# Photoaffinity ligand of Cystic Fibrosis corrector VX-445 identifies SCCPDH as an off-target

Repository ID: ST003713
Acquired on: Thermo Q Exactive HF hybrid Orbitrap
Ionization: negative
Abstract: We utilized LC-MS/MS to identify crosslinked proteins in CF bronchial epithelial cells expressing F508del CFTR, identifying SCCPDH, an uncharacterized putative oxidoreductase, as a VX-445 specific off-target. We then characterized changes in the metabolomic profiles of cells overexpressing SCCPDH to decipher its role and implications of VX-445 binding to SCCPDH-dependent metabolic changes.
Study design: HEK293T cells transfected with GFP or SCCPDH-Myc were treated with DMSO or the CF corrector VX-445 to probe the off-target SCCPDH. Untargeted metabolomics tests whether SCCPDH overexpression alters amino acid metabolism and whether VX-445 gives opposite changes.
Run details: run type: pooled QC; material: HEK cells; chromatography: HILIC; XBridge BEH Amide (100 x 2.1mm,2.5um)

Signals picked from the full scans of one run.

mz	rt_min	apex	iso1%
203.844	4.54	4.3e4	-
129.866	4.54	4.1e4	-
136.862	4.54	3.7e4	-
124.991	4.54	2.9e4	-
123.877	4.54	2.7e4	-
179.840	4.54	2.0e5	-
183.834	4.54	6.1e4	-
283.068	4.54	3.2e4	-
197.813	4.55	9.9e4	-
195.816	4.55	9.2e4	-
215.868	4.55	7.2e4	-
195.806	4.55	7.0e4	-
199.810	4.55	5.2e4	-
300.991	4.55	2.7e4	-
112.985	4.55	2.0e5	-
443.678	4.55	7.3e4	-
213.889	4.55	6.8e4	-
217.865	4.55	5.6e4	-
215.886	4.55	4.0e4	-
473.706	4.55	2.8e4	-
439.684	4.56	1.1e5	-
469.713	4.56	7.9e4	-
467.716	4.56	6.0e4	-
471.709	4.56	4.8e4	-
437.687	4.56	4.5e4	-
92.928	4.56	2.6e5	-
441.681	4.56	1.4e5	-
197.814	4.57	5.3e4	-
445.675	4.57	3.2e4	-
90.028	4.58	3.9e4	-
317.830	4.60	6.4e4	-
315.833	4.61	8.0e4	-
126.880	4.61	3.1e4	-
102.957	4.62	3.3e4	-
187.861	4.63	6.8e4	-
189.858	4.63	4.8e4	-
134.865	4.63	7.9e4	-
267.997	4.63	3.1e4	21
170.833	4.64	2.8e4	-
132.867	4.65	2.6e5	-
